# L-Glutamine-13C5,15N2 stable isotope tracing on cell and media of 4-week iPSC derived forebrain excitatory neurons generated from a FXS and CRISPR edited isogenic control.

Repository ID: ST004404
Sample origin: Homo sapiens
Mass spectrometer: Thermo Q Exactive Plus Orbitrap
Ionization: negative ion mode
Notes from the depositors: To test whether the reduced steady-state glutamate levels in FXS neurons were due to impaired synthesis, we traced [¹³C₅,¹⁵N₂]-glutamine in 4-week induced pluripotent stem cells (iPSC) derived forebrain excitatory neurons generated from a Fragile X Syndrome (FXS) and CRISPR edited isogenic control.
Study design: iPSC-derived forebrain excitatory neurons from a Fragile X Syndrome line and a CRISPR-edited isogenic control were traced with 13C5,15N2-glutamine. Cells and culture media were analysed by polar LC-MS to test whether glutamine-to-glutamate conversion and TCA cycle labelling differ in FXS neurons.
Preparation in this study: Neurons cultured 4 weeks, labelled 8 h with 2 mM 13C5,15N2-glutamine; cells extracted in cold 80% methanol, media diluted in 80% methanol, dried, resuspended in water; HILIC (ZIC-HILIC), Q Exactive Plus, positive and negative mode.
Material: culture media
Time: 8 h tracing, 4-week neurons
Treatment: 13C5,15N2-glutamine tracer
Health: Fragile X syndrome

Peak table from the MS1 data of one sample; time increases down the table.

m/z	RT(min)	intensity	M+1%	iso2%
688.493	2.08	1.0e5	-	-
72.992	2.10	2.1e5	-	-
167.143	2.10	2.1e5	-	-
817.543	2.10	1.7e5	-	-
283.138	2.10	1.6e5	-	-
402.164	2.10	1.6e5	-	-
85.003	2.10	1.5e5	-	-
149.071	2.10	1.5e5	-	-
122.024	2.10	1.4e5	-	-
160.070	2.10	1.4e5	-	-
325.166	2.10	1.3e5	-	-
236.105	2.10	1.2e5	-	-
301.166	2.10	1.2e5	-	-
188.111	2.12	5.0e5	-	-
100.998	2.12	4.3e5	-	-
742.541	2.12	2.9e5	-	-
716.525	2.12	2.8e5	-	-
752.561	2.12	2.8e5	-	-
285.207	2.12	2.7e5	-	-
843.560	2.12	2.3e5	-	-
370.170	2.12	1.8e5	-	-
124.039	2.12	1.7e5	-	-
255.160	2.12	1.6e5	-	-
271.155	2.12	1.5e5	-	-
315.197	2.12	1.5e5	-	-
327.218	2.12	1.4e5	-	-
315.255	2.12	1.4e5	-	-
243.196	2.12	1.2e5	-	-
297.171	2.12	1.1e5	-	-
325.145	2.12	1.1e5	-	-
301.072	2.12	1.0e5	-	-
236.078	2.13	6.0e5	-	-
401.161	2.13	5.2e5	-	-
223.134	2.13	4.4e5	-	-
236.142	2.13	2.7e5	-	-
674.486	2.13	1.9e5	34	-
616.472	2.13	1.8e5	33	-
263.129	2.13	1.2e5	-	-
419.205	2.13	1.2e5	-	-
417.156	2.15	8.4e5	27	-
794.554	2.15	5.7e5	44	-
199.133	2.15	4.9e5	-	-
235.134	2.15	4.3e5	-	-
219.103	2.15	4.3e5	-	-
225.149	2.15	4.1e5	-	-
241.144	2.15	2.3e5	-	-
142.050	2.15	2.3e5	-	-
227.165	2.15	2.2e5	-	-
215.128	2.15	2.0e5	-	-
699.497	2.15	1.8e5	-	-
233.118	2.15	1.2e5	-	-
257.176	2.15	1.1e5	-	-
267.161	2.15	4.2e5	19	-
329.191	2.15	3.9e5	24	-
255.124	2.15	2.0e5	-	-
599.321	2.15	1.4e5	36	-
528.310	2.15	1.0e5	-	-
237.113	2.17	5.4e5	-	-
169.123	2.17	4.1e5	-	-
121.028	2.17	3.3e5	-	-
822.580	2.17	3.0e5	-	-
700.529	2.17	2.0e5	-	-
299.187	2.17	1.4e5	-	-
221.082	2.19	5.8e5	-	-
213.149	2.19	4.5e5	-	-
763.563	2.19	3.0e5	-	-
117.033	2.19	3.0e5	-	-
768.557	2.19	2.9e5	-	-
74.006	2.19	2.9e5	-	-
500.279	2.19	2.4e5	33	-
229.144	2.19	2.3e5	-	-
273.135	2.19	2.1e5	-	-
225.113	2.19	1.7e5	-	-
778.577	2.19	1.6e5	-	-
270.208	2.19	1.6e5	-	-
584.358	2.19	1.5e5	-	-
478.294	2.20	1.3e5	-	-
287.223	2.20	1.2e5	-	-
480.310	2.20	1.2e5	-	-
227.093	2.22	3.5e5	-	-
215.165	2.22	1.4e5	-	-
582.342	2.22	1.4e5	37	-
117.020	2.24	7.2e5	-	-
193.086	2.24	5.3e5	-	-
177.055	2.24	4.2e5	-	-
97.003	2.24	3.4e5	-	-
146.046	2.24	2.9e5	-	-
217.073	2.24	2.7e5	-	-
106.048	2.24	2.6e5	-	-
123.030	2.24	2.6e5	-	-
207.088	2.24	2.4e5	-	-
220.084	2.24	2.3e5	-	-
160.070	2.24	2.3e5	-	-
214.109	2.24	2.2e5	-	-
126.019	2.24	2.1e5	-	-
126.030	2.24	2.1e5	-	-
125.071	2.24	2.1e5	-	-
122.054	2.24	2.1e5	-	-
165.091	2.24	2.0e5	-	-
134.054	2.24	2.0e5	-	-
137.054	2.24	1.8e5	-	-
186.067	2.24	1.7e5	-	-
192.102	2.24	1.6e5	-	-
241.121	2.24	1.6e5	-	-
257.079	2.24	1.5e5	-	-
239.068	2.24	1.4e5	-	-
238.074	2.24	1.4e5	-	-
205.109	2.24	1.4e5	-	-
102.055	2.24	1.4e5	-	-
99.055	2.24	1.4e5	-	-
245.116	2.24	1.3e5	-	-
245.079	2.24	1.3e5	-	-
284.127	2.24	1.2e5	-	-
265.085	2.24	1.2e5	-	-
221.068	2.24	1.2e5	-	-
229.092	2.24	1.1e5	-	-
323.150	2.25	1.4e5	-	-
155.070	2.27	5.8e5	-	-
556.326	2.27	5.6e5	25	-
99.044	2.27	3.2e5	-	-
119.043	2.27	2.0e5	-	-
164.065	2.27	1.8e5	-	-
167.107	2.27	1.7e5	-	-
97.028	2.27	1.6e5	-	-
329.234	2.27	1.6e5	-	-
317.161	2.27	1.4e5	-	-
287.150	2.27	9.8e4	-	-
452.279	2.27	9.6e4	-	-
227.129	2.27	2.6e5	-	-
104.024	2.29	3.7e5	-	-
153.030	2.29	2.8e5	-	-
116.034	2.29	2.2e5	-	-
409.237	2.29	2.1e5	21	-
223.097	2.29	1.6e5	-	-
271.119	2.29	1.1e5	-	-
119.035	2.31	2.7e5	-	-
240.100	2.31	2.4e5	-	-
106.036	2.31	2.4e5	-	-
108.032	2.31	2.3e5	-	-
96.044	2.31	2.0e5	-	-
254.116	2.31	1.6e5	-	-
280.096	2.31	1.6e5	-	-
292.132	2.31	1.1e5	-	-
249.113	2.31	1.0e5	-	-
147.084	2.34	3.8e5	-	-
102.055	2.34	1.8e5	-	-
226.181	2.34	1.6e5	-	-
201.113	2.36	3.5e5	-	-
244.084	2.36	2.6e5	-	-
267.124	2.36	2.4e5	-	-
253.121	2.36	2.3e5	-	-
226.085	2.36	2.2e5	-	-
249.090	2.36	2.0e5	-	-
270.111	2.36	1.9e5	-	-
209.082	2.36	1.9e5	-	-
239.140	2.36	1.8e5	-	-
296.127	2.36	1.7e5	-	-
258.100	2.36	1.7e5	-	-
211.097	2.36	1.6e5	-	-
245.139	2.36	1.5e5	-	-
280.132	2.36	1.4e5	-	-
239.068	2.36	1.3e5	-	-
285.111	2.36	1.3e5	-	-
283.095	2.36	1.3e5	-	-
391.286	2.36	1.3e5	24	-
235.074	2.36	1.3e5	-	-
276.101	2.36	1.3e5	-	-
256.095	2.36	1.3e5	-	-
308.127	2.36	1.3e5	-	-
250.085	2.36	1.2e5	-	-
245.116	2.36	1.2e5	-	-
228.100	2.36	1.2e5	-	-
226.092	2.36	1.2e5	-	-
263.105	2.36	1.2e5	-	-
293.116	2.36	1.1e5	-	-
293.127	2.36	1.1e5	-	-
279.100	2.36	1.1e5	-	-
415.140	2.36	3.1e5	24	-
185.118	2.38	3.5e5	-	-
241.108	2.38	3.4e5	-	-
243.124	2.38	2.8e5	-	-
159.084	2.38	2.8e5	-	-
173.118	2.38	2.7e5	-	-
228.160	2.38	2.7e5	-	-
259.119	2.38	2.2e5	-	-
139.075	2.38	1.9e5	-	-
257.176	2.38	1.2e5	-	-
231.124	2.38	1.0e5	-	-
259.155	2.38	1.0e5	-	-
542.219	2.39	4.7e5	36	13
360.240	2.39	3.6e5	13	-
229.108	2.39	2.4e5	-	-
257.140	2.39	2.4e5	-	-
447.130	2.39	2.3e5	35	-
561.251	2.39	2.0e5	52	-
243.160	2.39	1.5e5	-	-
343.213	2.39	1.3e5	-	-
559.244	2.39	1.2e5	48	-
329.198	2.39	1.2e5	-	-
281.104	2.39	1.2e5	-	-
530.220	2.39	1.0e5	-	-
149.060	2.41	7.9e5	-	-
524.208	2.41	7.4e5	35	9
119.049	2.41	6.4e5	-	-
127.075	2.41	6.1e5	-	-
215.093	2.41	6.1e5	-	-
157.086	2.41	5.4e5	-	-
309.102	2.41	4.7e5	21	-
187.097	2.41	4.7e5	-	-
199.097	2.41	3.6e5	-	-
143.070	2.41	3.5e5	-	-
141.091	2.41	3.1e5	-	-
554.219	2.41	3.0e5	37	-
185.027	2.41	2.9e5	-	-
113.060	2.41	2.9e5	-	-
526.166	2.41	2.8e5	32	-
175.097	2.41	2.5e5	-	-
145.086	2.41	2.5e5	-	-
169.086	2.41	2.4e5	-	-
181.086	2.41	2.4e5	-	-
207.012	2.41	2.3e5	-	-
183.102	2.41	2.2e5	-	-
179.071	2.41	1.9e5	-	-
586.245	2.41	1.6e5	-	-
125.060	2.41	1.6e5	-	-
277.613	2.41	1.6e5	-	-
315.182	2.41	1.5e5	-	-
522.192	2.41	1.5e5	40	-
261.135	2.41	1.5e5	-	-
529.225	2.41	1.4e5	-	-
357.062	2.41	1.3e5	-	-
289.130	2.41	1.3e5	-	-
243.088	2.41	1.2e5	-	-
300.182	2.41	1.2e5	-	-
256.121	2.41	1.2e5	-	-
257.104	2.41	1.2e5	-	-
253.109	2.41	1.2e5	-	-
277.130	2.41	1.1e5	-	-
306.077	2.41	1.1e5	-	-
261.098	2.41	1.0e5	-	-
275.150	2.41	1.0e5	-	-
252.089	2.41	9.7e4	-	-
118.903	2.43	8.5e5	-	-
196.010	2.43	7.8e5	-	-
163.039	2.43	4.4e5	-	-
151.075	2.43	3.6e5	-	-
172.051	2.43	3.3e5	-	-
160.896	2.43	3.2e5	-	-
117.045	2.43	3.2e5	-	-
120.900	2.43	3.1e5	-	-
162.893	2.43	3.0e5	-	-
158.054	2.43	3.0e5	-	-
218.068	2.43	2.9e5	-	-
170.046	2.43	2.9e5	-	-
195.067	2.43	2.9e5	-	-
217.073	2.43	2.7e5	-	-
219.088	2.43	2.5e5	-	-
131.043	2.43	2.2e5	-	-
178.073	2.43	2.0e5	-	-
231.088	2.43	2.0e5	-	-
170.072	2.43	2.0e5	-	-
123.044	2.43	2.0e5	-	-
254.105	2.43	1.9e5	-	-
186.067	2.43	1.9e5	-	-
215.057	2.43	1.9e5	-	-
164.065	2.43	1.9e5	-	-
197.968	2.43	1.8e5	-	-
149.071	2.43	1.8e5	-	-
231.100	2.43	1.8e5	-	-
188.082	2.43	1.7e5	-	-
208.062	2.43	1.7e5	-	-
234.100	2.43	1.7e5	-	-
233.104	2.43	1.6e5	-	-
153.091	2.43	1.5e5	-	-
215.105	2.43	1.5e5	-	-
217.109	2.43	1.5e5	-	-
229.073	2.43	1.4e5	-	-
225.077	2.43	1.2e5	-	-
572.229	2.43	1.1e5	38	-
291.112	2.43	1.0e5	-	-
260.115	2.43	9.9e4	-	-
262.095	2.43	9.8e4	-	-
171.011	2.45	7.4e5	-	-
192.066	2.45	4.0e5	-	-
299.114	2.45	3.8e5	-	-
97.003	2.45	2.7e5	-	-
212.005	2.45	2.6e5	-	-
100.998	2.45	2.2e5	-	-
164.057	2.45	1.9e5	-	-
197.058	2.45	1.7e5	-	-
245.103	2.45	1.5e5	-	-
113.023	2.45	1.4e5	-	-
97.028	2.45	1.4e5	-	-
146.024	2.48	2.7e5	-	-
135.049	2.48	2.2e5	-	-
151.039	2.50	3.5e5	-	-
182.046	2.50	3.3e5	-	-
169.097	2.50	2.7e5	-	-
118.004	2.50	2.3e5	-	-
131.061	2.50	1.9e5	-	-
180.041	2.50	1.8e5	-	-
206.068	2.50	1.7e5	-	-
124.014	2.50	1.7e5	-	-
139.061	2.50	1.5e5	-	-
92.013	2.50	1.4e5	-	-
163.070	2.50	1.3e5	-	-
221.068	2.50	1.3e5	-	-
137.023	2.50	1.0e5	-	-
117.020	2.53	5.3e5	-	-
149.082	2.53	2.7e5	-	-
132.039	2.53	2.7e5	-	-
190.062	2.53	2.7e5	-	-
144.019	2.53	2.2e5	-	-
108.032	2.53	2.1e5	-	-
152.082	2.53	1.9e5	-	-
106.036	2.53	1.8e5	-	-
137.053	2.53	1.7e5	-	-
215.068	2.53	1.7e5	-	-
151.070	2.53	1.7e5	-	-
186.041	2.53	1.6e5	-	-
189.089	2.53	1.5e5	-	-
192.088	2.53	1.4e5	-	-
182.056	2.53	1.4e5	-	-
181.072	2.53	1.4e5	-	-
110.071	2.53	1.2e5	-	-
107.049	2.55	2.3e5	-	-
135.048	2.55	1.8e5	-	-
84.019	2.55	1.6e5	-	-
106.043	2.55	1.6e5	-	-
141.020	2.55	1.5e5	-	-
174.086	2.55	1.3e5	-	-
211.098	2.60	1.0e5	-	-
212.075	2.62	1.2e5	-	-
136.002	2.62	1.2e5	-	-
752.561	2.62	1.1e5	-	-
159.102	2.67	1.1e5	-	-
137.048	2.67	1.0e5	-	-
164.890	2.67	9.6e4	-	-
180.033	2.69	6.0e5	-	-
190.054	2.69	3.5e5	-	-
100.984	2.69	9.8e4	-	-
131.070	2.72	1.9e5	-	-
97.065	2.72	1.8e5	-	-
150.001	2.72	1.2e5	-	-
102.063	2.74	4.1e5	-	-
149.000	2.74	1.6e5	-	-
153.066	2.74	1.5e5	-	-
164.071	2.74	1.4e5	-	-
91.039	2.74	1.4e5	-	-
122.054	2.74	1.2e5	-	-
131.060	2.74	1.2e5	-	-
213.186	2.74	1.1e5	-	-
186.067	2.74	1.0e5	-	-
165.066	2.74	1.0e5	-	-
175.098	2.74	9.8e4	-	-
117.020	2.77	4.0e5	-	-
109.003	2.77	1.5e5	-	-
72.992	2.77	1.2e5	-	-
119.043	2.77	1.2e5	-	-
201.041	2.77	1.1e5	-	-
95.979	2.79	1.0e5	-	-
130.050	2.79	9.7e4	-	-
454.318	2.81	1.0e5	-	-
117.019	2.86	3.0e5	-	-
170.996	2.89	1.2e5	-	-
180.015	2.91	1.9e5	-	-
172.957	2.93	1.4e5	-	-
98.948	2.96	4.8e5	-	-
204.124	2.96	1.2e5	-	-
158.081	2.96	9.9e4	-	-
132.048	2.98	3.1e5	-	-
116.927	2.98	1.6e5	-	-
229.109	3.01	1.1e5	-	-
176.038	3.01	1.0e5	-	-
285.111	3.03	1.7e5	-	-
132.029	3.03	1.6e5	-	-
199.098	3.05	2.6e5	-	-
106.048	3.05	2.4e5	-	-
188.082	3.05	2.3e5	-	-
148.070	3.05	2.3e5	-	-
129.045	3.05	2.2e5	-	-
163.069	3.05	2.0e5	-	-
216.052	3.05	1.6e5	-	-
79.956	3.05	1.4e5	-	-
203.076	3.05	1.1e5	-	-
268.132	3.05	9.9e4	-	-
264.101	3.08	3.1e5	6	-
149.082	3.08	3.1e5	-	-
106.043	3.08	3.1e5	-	-
170.071	3.08	2.9e5	-	-
149.071	3.08	2.7e5	-	-
215.105	3.08	2.6e5	-	-
152.082	3.08	2.2e5	-	-
168.077	3.08	2.2e5	-	-
248.079	3.08	2.1e5	-	-
167.045	3.08	1.9e5	-	-
250.085	3.08	1.7e5	-	-
147.075	3.08	1.7e5	-	-
125.054	3.08	1.5e5	-	-
233.104	3.08	1.5e5	-	-
